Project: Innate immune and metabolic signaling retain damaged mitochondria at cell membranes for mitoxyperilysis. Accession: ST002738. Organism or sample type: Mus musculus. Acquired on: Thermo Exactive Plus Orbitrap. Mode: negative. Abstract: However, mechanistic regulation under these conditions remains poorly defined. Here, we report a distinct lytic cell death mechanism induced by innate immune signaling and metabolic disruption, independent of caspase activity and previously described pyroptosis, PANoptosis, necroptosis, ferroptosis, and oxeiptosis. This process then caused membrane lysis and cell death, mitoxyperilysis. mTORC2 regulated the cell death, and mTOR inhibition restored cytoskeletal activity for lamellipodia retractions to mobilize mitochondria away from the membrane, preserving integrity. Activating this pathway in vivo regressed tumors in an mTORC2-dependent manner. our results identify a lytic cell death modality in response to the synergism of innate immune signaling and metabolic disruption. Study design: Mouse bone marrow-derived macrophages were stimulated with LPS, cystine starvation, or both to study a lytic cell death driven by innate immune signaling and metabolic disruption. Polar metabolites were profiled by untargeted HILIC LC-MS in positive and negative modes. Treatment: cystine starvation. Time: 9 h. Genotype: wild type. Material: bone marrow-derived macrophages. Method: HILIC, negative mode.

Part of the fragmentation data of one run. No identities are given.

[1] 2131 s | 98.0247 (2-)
75.0944 1
81.7662 1
86.1301 1
87.4151 1
92.3240 1
96.1067 1
98.0248 100
100.0909 1
104.5671 1
105.1820 1

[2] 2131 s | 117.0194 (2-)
73.0291 100
99.0088 9
117.0194 28

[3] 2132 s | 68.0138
50.0030 60
65.9981 3
68.0138 100

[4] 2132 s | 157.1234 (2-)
59.0132 8
73.0291 2
75.0083 7
81.0797 2
97.0659 4
113.0608 3
113.0974 10
114.9888 4
139.0766 9
157.1235 100

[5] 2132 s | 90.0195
50.2711 38
50.9916 34
52.4297 32
55.7794 35
61.5619 33
62.4374 36
62.8667 41
66.5907 34
86.6571 39
90.0197 100

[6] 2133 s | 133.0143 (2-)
71.0135 44
72.9928 11
89.0243 10
115.0038 100
133.0144 40

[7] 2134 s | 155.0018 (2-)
59.0133 27
80.5007 24
91.6325 25
106.6615 27
111.0815 26
113.0611 38
164.0055 24
166.0559 23
171.7248 24
172.9581 100

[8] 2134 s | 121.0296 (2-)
68.3949 1
81.1003 1
85.7542 1
93.0346 4
93.0629 1
93.4103 1
107.1745 1
111.8973 1
121.0296 100
138.8544 1

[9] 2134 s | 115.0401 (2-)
59.0133 13
71.0134 15
71.0499 100
73.0403 5
97.0294 13
115.0401 51

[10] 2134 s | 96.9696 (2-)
78.9588 100
96.9696 21

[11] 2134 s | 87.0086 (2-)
50.9848 10
55.2020 13
65.1351 11
68.5458 13
74.6988 12
80.3364 16
87.0086 100
93.0437 14
102.3782 12
104.7866 14

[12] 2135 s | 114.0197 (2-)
52.0186 6
72.0087 8
72.9928 20
96.0091 100
114.0197 37
131.2190 5

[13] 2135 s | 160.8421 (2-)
59.0132 3
63.5887 1
68.1119 1
69.9914 2
73.0291 2
80.8587 1
146.4400 1
147.7159 2
160.8422 100
168.3679 2

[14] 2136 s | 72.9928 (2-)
54.4498 1
55.1871 1
61.7282 1
63.2852 1
64.7847 1
71.4565 1
72.9928 100
80.0216 1
80.8363 1
86.2700 1

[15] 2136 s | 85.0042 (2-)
55.1423 1
57.9928 10
68.2995 2
69.3446 2
70.2358 1
70.3147 2
77.0981 2
85.0042 100
86.5751 2
99.0571 2

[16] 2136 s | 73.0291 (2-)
58.1702 1
60.9135 1
63.2759 1
66.2432 1
69.1325 1
70.7965 1
73.0292 100
78.7985 1
82.3390 1
87.4554 1

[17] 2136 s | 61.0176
60.9881 8
60.9926 4
61.0176 100

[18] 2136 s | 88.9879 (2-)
58.8817 5
59.0133 100
60.8309 5
60.9926 45
67.9555 5
71.0135 9
88.9878 36
91.6326 17
99.5539 5
100.4217 5

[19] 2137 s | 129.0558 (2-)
57.0340 29
59.0133 55
81.3146 5
83.0501 7
85.0293 24
85.0657 20
91.6332 8
111.0452 29
122.8597 4
129.0559 100

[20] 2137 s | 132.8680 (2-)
59.0132 4
71.0135 43
72.9928 12
89.0243 7
115.0037 100
132.8680 63

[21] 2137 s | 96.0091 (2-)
51.0568 6
52.0185 25
72.1928 6
77.9692 29
82.4056 7
89.1087 6
96.0091 100
100.5445 7
104.0643 7
113.2854 6

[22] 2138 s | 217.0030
59.0133 100
174.9926 44
217.0031 8

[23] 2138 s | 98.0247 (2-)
53.0767 1
68.1496 1
70.0294 1
73.4357 1
76.3760 1
80.3011 1
88.1126 1
91.4482 1
98.0248 100
112.3810 1

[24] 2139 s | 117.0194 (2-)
73.0291 100
99.0088 10
117.0194 24

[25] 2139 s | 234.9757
59.0133 100
131.9727 11
175.9625 7

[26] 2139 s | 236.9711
59.0133 100
133.9682 9
177.9580 6
194.9817 31

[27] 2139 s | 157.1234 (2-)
59.0132 6
75.0084 3
92.8624 2
97.0659 7
98.4773 2
113.0609 3
113.0973 9
114.9887 7
139.0765 7
157.1235 100

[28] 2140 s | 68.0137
50.0030 64
65.9980 3
68.0137 100

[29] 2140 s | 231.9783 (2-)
59.0133 100
187.9891 11

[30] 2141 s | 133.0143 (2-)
59.0132 4
71.0135 45
72.9927 8
89.0242 6
115.0037 100
133.0143 40

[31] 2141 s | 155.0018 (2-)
59.0133 47
65.0991 23
68.4021 24
91.6334 31
107.0907 26
113.0610 35
115.6330 21
132.7881 26
168.1780 24
172.9581 100

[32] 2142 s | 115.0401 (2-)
59.0133 24
71.0135 16
71.0499 100
97.0295 15
115.0401 59

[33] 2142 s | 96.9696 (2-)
78.9588 100
96.9696 19

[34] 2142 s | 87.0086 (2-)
50.8972 10
51.5291 11
53.5304 11
57.5075 12
61.2609 12
63.3685 10
68.3687 11
82.7205 12
87.0086 100
94.4407 11

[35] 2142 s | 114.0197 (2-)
52.0186 7
72.0087 8
72.9927 24
96.0090 100
102.1972 4
114.0197 46

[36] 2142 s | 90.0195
50.8102 37
50.8362 43
52.4950 51
57.9499 40
58.8630 41
60.5274 40
77.7981 53
90.0194 100

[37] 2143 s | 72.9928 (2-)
57.9297 1
65.8839 1
65.9453 1
67.4755 1
72.9927 100
74.5535 1
80.6252 1
83.9735 1
86.6677 1
89.8206 1

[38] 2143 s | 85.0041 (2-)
50.7394 2
55.0577 2
57.9928 10
63.2732 2
71.9248 2
85.0042 100
88.9938 2
89.1434 2
98.9660 2
104.5149 2

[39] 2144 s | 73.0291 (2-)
53.3199 1
58.4005 1
60.7736 1
64.5827 1
66.9280 1
73.0291 100
78.4916 1
80.0973 1
80.5975 1
88.2768 1

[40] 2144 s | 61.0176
60.9881 8
60.9926 4
61.0176 100

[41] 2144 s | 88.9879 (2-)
58.7547 5
59.0133 100
59.9314 5
60.9926 45
74.0196 6
78.5308 5
87.0086 6
88.9878 42
91.6325 13
94.4402 5

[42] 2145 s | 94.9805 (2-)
76.9697 100
94.9805 47

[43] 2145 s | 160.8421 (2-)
59.0132 2
87.4644 2
88.4747 2
93.6058 2
101.6770 2
144.8432 2
156.6301 2
160.8422 100
175.6147 2
178.6689 2

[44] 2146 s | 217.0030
59.0133 100
174.9926 42
217.0031 8

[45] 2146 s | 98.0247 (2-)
58.9613 1
61.2736 1
61.8943 1
64.9761 1
69.1965 1
71.0134 1
78.5497 1
82.9937 1
98.0247 100
117.1332 1

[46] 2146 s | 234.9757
59.0133 100
131.9727 9
175.9626 7

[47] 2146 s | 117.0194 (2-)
73.0291 100
99.0088 9
117.0194 29

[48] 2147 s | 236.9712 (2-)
59.0133 100
133.9683 10
176.9713 4
177.9580 8
194.9818 23

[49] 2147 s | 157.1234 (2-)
57.0340 2
59.0132 4
75.0084 6
97.0659 11
111.0816 2
113.0608 2
113.0972 9
114.9889 2
139.0767 9
157.1235 100

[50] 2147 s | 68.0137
50.0030 52
65.9981 3
68.0138 100

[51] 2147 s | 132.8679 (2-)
71.0134 45
72.9927 10
89.0244 6
115.0037 100
132.8680 73

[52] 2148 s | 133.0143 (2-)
59.0133 6
71.0135 42
72.9927 12
89.0244 6
115.0037 100
133.0144 44

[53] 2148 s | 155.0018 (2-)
72.9927 40
81.8175 24
88.7610 24
92.7196 26
111.0817 39
113.0609 53
137.0610 27
163.5973 28
165.8367 28
172.9582 100

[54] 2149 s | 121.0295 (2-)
56.0301 1
60.4250 1
62.5822 1
63.1191 1
72.3789 1
93.0344 5
121.0296 100
124.6553 1
125.1581 1
129.0561 1

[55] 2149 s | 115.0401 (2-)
59.0133 19
71.0135 11
71.0498 100
97.0294 14
115.0401 55

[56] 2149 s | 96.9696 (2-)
78.9588 100
96.9696 21

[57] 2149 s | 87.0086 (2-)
63.3251 8
67.2241 9
67.4674 8
68.0635 9
71.0027 8
74.2938 8
77.6673 10
87.0086 100
91.6328 12
102.3949 9

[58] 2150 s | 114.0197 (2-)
51.2893 4
52.0186 10
66.3909 5
72.0087 12
72.9928 28
74.1489 4
87.3517 4
96.0091 100
114.0198 48
132.3080 5

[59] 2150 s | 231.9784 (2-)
59.0133 100
187.9887 6

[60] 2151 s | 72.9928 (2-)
56.8013 1
59.6117 1
69.0473 1
72.9927 100
77.0884 1
80.2279 1

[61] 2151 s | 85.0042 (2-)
54.5388 1
56.1254 1
57.2272 1
57.8936 2
57.9928 7
68.0565 2
71.8747 2
72.2645 1
85.0042 100
88.5679 1

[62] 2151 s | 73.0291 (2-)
53.3604 1
56.7463 1
63.7485 1
68.3213 1
70.8268 1
73.0291 100
83.4458 1

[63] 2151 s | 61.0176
60.9881 8
60.9926 4
61.0176 100

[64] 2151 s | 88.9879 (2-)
59.0133 100
60.9926 49
61.2937 6
71.3620 6
87.0085 7
88.9880 40
91.6329 23
93.8361 5
95.6463 5
105.7988 8

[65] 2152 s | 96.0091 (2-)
52.0186 8
65.0501 6
71.1957 6
73.6690 5
75.1409 5
75.5697 6
77.9692 35
79.7188 6
82.3509 6
96.0091 100

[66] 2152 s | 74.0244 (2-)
51.4774 4
52.8103 4
57.1121 4
57.9929 55
64.8883 4
67.5818 4
74.0244 100
76.9426 4
77.5492 5
83.9806 4

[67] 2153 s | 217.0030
59.0133 100
174.9926 44
217.0031 8

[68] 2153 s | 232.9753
59.0133 100
188.9857 6

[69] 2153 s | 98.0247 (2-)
62.7506 1
71.0134 1
74.4760 1
75.5928 1
78.7147 1
79.1768 1
84.0208 1
91.6979 1
98.0248 100
106.7670 1

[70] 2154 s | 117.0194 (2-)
73.0291 100
99.0088 9
117.0194 24

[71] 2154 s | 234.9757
59.0133 100
131.9727 10
175.9625 6

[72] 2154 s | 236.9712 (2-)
59.0133 100
78.9588 4
133.9683 6
177.9582 7
194.9818 26

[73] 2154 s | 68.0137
50.0030 56
65.9980 4
68.0137 100

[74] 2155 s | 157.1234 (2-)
59.0132 8
71.0497 2
75.0084 12
97.0659 7
113.0608 3
113.0973 7
114.9888 3
139.0765 8
153.1676 2
157.1235 100

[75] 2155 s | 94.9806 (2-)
76.9697 100
94.9806 49

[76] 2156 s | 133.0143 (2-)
59.0132 4
71.0135 43
72.9928 10
89.0243 8
115.0037 100
133.0144 48

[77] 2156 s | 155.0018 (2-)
56.9491 63
62.8068 65
69.7257 68
72.9928 85
83.7131 71
111.0813 100
112.5699 72
137.0610 69
138.6025 76
172.9579 90

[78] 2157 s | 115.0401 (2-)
59.0132 14
71.0133 16
71.0498 100
97.0294 11
115.0402 51

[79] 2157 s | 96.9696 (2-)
78.9588 100
96.9696 20

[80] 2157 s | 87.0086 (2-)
60.7879 15
61.5330 15
63.2219 15
65.9244 14
69.7340 15
71.3847 15
74.9449 21
87.0085 100
96.4837 18
104.6253 16

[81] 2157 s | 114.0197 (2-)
52.0186 6
72.0087 10
72.9928 13
96.0091 100
105.2575 5
107.1778 4
114.0197 50
129.4985 5

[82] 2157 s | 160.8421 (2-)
51.6621 2
56.3130 2
73.0292 3
73.1088 2
79.3590 2
80.9648 2
86.1444 2
116.0688 2
131.9247 2
160.8422 100

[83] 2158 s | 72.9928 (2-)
52.9521 1
53.5163 1
56.7588 1
60.6410 1
62.9155 1
65.4488 1
67.9002 1
70.6571 1
72.9928 100
86.0888 1

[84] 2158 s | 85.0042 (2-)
51.2090 1
52.9413 1
57.9928 8
77.2502 1
77.5617 1
85.0042 100

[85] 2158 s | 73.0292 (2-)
55.7821 1
62.4200 1
68.1677 1
68.3873 1
69.9574 1
73.0291 100
80.3172 1
81.7838 1
83.1979 1
84.5145 1

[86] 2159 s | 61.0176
60.9881 9
60.9926 4
61.0176 100

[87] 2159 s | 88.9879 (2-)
53.0397 5
54.2215 5
59.0133 100
60.9925 40
67.7206 6
78.4877 5
88.9879 31
91.6327 15

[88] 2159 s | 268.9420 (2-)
164.9313 47
166.9106 100
182.9422 10
184.9210 32
208.9212 65
226.9319 92

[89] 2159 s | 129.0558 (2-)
57.0340 39
59.0133 43
83.0499 7
85.0293 18
85.0657 27
100.6006 4
111.0452 29
116.2520 4
129.0558 100
146.9910 4

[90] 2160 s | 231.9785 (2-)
59.0133 100
187.9890 10

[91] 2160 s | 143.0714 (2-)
57.0339 5
59.0132 32
75.9795 5
83.0500 29
97.0660 11
99.0452 9
99.0815 47
125.0608 33
143.0715 100
153.1127 5

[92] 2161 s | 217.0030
59.0133 100
174.9926 42
217.0032 7

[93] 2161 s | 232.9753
59.0133 100
188.9857 6

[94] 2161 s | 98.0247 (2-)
70.0294 1
71.7971 1
84.5572 1
86.2387 1
93.7057 1
98.0248 100
102.0629 1
104.4486 1
105.6267 1
119.1130 1

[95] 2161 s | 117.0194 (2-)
73.0291 100
99.0088 10
117.0194 26

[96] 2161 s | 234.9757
59.0133 100
131.9728 8
175.9627 6

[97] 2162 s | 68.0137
50.0030 60
68.0137 100

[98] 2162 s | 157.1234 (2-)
59.0132 8
75.0084 8
92.6775 1
97.0659 8
111.0813 2
113.0613 2
113.0973 9
114.9889 3
139.0764 9
157.1235 100

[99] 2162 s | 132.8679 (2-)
59.0133 4
71.0135 45
72.9928 10
89.0243 8
115.0037 100
132.8680 64

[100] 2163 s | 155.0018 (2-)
60.5416 26
72.9926 30
100.4866 24
102.7718 26
111.0814 33
131.0553 25
157.6954 27
168.9307 26
169.4076 25
172.9578 100

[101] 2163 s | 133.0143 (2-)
71.0135 47
72.9928 11
89.0243 6
115.0038 100
133.0144 47

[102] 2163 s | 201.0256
59.0133 100
125.0973 15
157.0357 11
201.0257 6

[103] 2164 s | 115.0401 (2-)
59.0133 17
71.0134 12
71.0498 100
97.0294 14
115.0401 60

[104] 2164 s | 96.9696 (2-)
78.9588 100
96.9696 22

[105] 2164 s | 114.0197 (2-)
52.0186 7
72.0086 6
72.9927 17
96.0091 100
98.6048 4
104.0717 4
107.3047 4
114.0198 36
131.8536 5
133.4007 4

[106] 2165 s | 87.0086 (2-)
53.1551 8
54.8418 8
55.3748 8
59.6662 9
64.0295 8
68.3666 8
78.3967 8
79.8540 9
87.0087 100
99.3902 11

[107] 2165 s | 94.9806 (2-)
76.9697 100
94.9806 48

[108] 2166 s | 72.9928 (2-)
57.5712 1
58.7030 1
58.7541 1
58.7863 1
59.6285 1
60.9088 1
72.9927 100
77.8795 1
79.6364 1

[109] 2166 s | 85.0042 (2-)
50.0177 1
57.9929 12
61.1775 2
63.3752 1
63.9932 1
81.9574 2
85.0042 100

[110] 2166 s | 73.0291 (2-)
55.1192 1
56.8422 1
62.0244 1
62.5116 1
62.5303 1
73.0291 100

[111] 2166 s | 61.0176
60.9881 8
60.9926 4
61.0176 100

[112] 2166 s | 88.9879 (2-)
59.0133 100
60.9926 54
71.0135 6
75.3151 5
88.9879 32
91.2515 6
97.2306 6

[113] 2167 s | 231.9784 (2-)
59.0133 100

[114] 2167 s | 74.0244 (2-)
57.9929 58
58.0054 7
59.9248 3
61.0047 3
74.0244 100
81.4868 3
85.9831 3
88.4795 4
94.8692 3

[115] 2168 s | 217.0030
59.0133 100
174.9926 45
217.0032 9

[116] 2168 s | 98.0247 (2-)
54.2011 1
55.6836 1
59.1077 1
67.2080 1
71.0134 1
74.5170 1
75.1561 1
80.3363 1
98.0248 100
109.1102 1

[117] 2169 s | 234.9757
59.0133 100
131.9727 9
175.9625 7

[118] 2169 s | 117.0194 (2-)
73.0291 100
99.0087 9
117.0194 25
